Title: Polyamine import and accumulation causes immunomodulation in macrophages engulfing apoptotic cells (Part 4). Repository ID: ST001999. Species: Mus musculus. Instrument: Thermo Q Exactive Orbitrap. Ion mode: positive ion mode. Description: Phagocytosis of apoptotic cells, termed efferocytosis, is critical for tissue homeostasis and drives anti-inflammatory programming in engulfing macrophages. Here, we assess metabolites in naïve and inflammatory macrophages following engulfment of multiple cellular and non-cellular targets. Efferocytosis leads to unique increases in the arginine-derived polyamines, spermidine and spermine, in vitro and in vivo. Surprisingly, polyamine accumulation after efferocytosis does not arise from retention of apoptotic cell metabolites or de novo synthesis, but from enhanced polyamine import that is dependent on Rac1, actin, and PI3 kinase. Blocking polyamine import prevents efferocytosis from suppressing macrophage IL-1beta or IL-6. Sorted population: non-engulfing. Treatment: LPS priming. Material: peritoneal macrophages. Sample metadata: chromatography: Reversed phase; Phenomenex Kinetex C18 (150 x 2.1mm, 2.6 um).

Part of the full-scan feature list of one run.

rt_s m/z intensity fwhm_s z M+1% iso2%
227 136.062 2.9e5 1 - - -
227 126.077 2.8e5 1 - - -
227 148.087 1.4e6 2 - - -
227 162.102 1.3e6 2 - - -
227 152.118 1.3e6 2 - - -
227 136.087 1.3e6 2 - - -
227 129.102 1.2e6 2 - - -
227 164.118 1.1e6 2 - - -
227 113.108 1.0e6 2 - - -
227 313.320 8.2e5 2 - - -
227 293.998 6.3e5 2 - - -
227 177.113 6.1e5 2 - - -
227 88.113 6.0e5 2 - - -
227 191.129 5.6e5 2 - - -
227 234.040 5.6e5 4 - - -
227 289.176 4.9e5 2 - - -
227 83.057 4.7e5 3 - - -
227 180.113 4.6e5 1 - - -
227 135.091 4.3e5 1 - - -
227 178.134 4.3e5 2 - - -
227 122.072 4.1e5 1 - - -
227 194.128 3.8e5 2 - - -
227 248.163 3.8e5 1 - - -
227 174.102 3.5e5 1 - - -
227 190.108 3.3e5 1 - - -
227 206.140 3.2e5 1 - - -
227 188.118 3.2e5 1 - - -
227 190.133 3.0e5 1 - - -
227 166.097 1.4e6 2 - - -
227 284.910 1.3e6 2 - - -
227 125.972 1.2e6 1 - - -
227 145.980 1.2e6 2 - - -
227 92.006 1.1e6 1 - - -
227 93.504 1.0e6 1 - - -
227 190.489 9.7e5 2 - - -
227 149.107 8.5e5 2 - - -
227 325.936 8.4e5 2 - - -
227 177.489 8.2e5 1 - - -
227 176.952 7.8e5 2 - - -
227 103.956 7.4e5 2 - - -
227 232.004 6.9e5 2 - - -
227 187.007 6.7e5 2 - - -
227 108.518 5.9e5 1 - - -
227 330.203 5.8e5 2 - - -
227 317.924 5.7e5 1 - - -
227 326.936 5.2e5 4 - - -
227 286.905 5.0e5 3 - - -
227 165.102 4.4e5 2 - - -
227 127.123 4.0e5 2 - - -
227 155.118 3.9e5 1 - - -
228 165.991 1.3e6 2 - - -
228 131.021 1.3e6 4 - - -
228 333.912 1.3e6 1 - - -
228 224.988 1.2e6 6 - - -
228 114.518 1.2e6 1 - - -
228 400.763 1.1e6 2 - - -
228 117.960 1.1e6 2 - - -
228 138.541 1.1e6 2 - - -
228 289.888 1.1e6 2 - - -
228 219.975 1.0e6 2 - - -
228 194.985 1.0e6 2 - - -
228 189.113 9.3e5 2 - - -
228 211.010 8.3e5 1 - - -
228 331.913 7.4e5 2 - - -
228 135.031 7.0e5 2 - - -
228 168.994 6.2e5 1 - - -
228 117.026 5.1e5 4 - - -
228 159.986 4.8e5 3 - - -
228 130.159 4.2e5 2 - - -
228 203.129 3.5e5 2 - - -
228 230.139 1.2e6 3 - - -
228 131.023 1.0e6 3 - - -
228 157.988 1.0e6 3 - - -
228 108.523 8.1e5 4 - - -
228 108.525 7.1e5 4 - - -
228 87.510 7.0e5 3 - - -
228 192.022 6.9e5 4 - - -
228 179.014 6.8e5 3 - - -
228 151.123 6.3e5 2 - - -
228 96.515 6.2e5 3 - - -
228 130.035 6.2e5 4 - - -
228 137.998 6.1e5 2 - - -
228 223.014 5.9e5 2 - - -
228 105.954 3.4e5 2 - - -
228 114.559 1.4e6 2 - - -
228 82.023 1.2e6 3 - - -
228 193.503 1.2e6 2 - - -
228 124.956 1.1e6 3 - - -
228 171.005 9.7e5 2 - - -
228 154.967 9.4e5 5 - - -
228 164.067 8.9e5 3 - - -
228 199.015 8.9e5 3 - - -
228 202.509 8.1e5 3 - - -
228 113.036 8.0e5 2 - - -
228 167.505 8.0e5 2 - - -
228 193.999 7.9e5 3 - - -
228 129.525 7.3e5 5 - - -
228 190.957 7.2e5 2 - - -
228 123.545 6.8e5 2 - - -
228 117.024 6.0e5 2 - - -
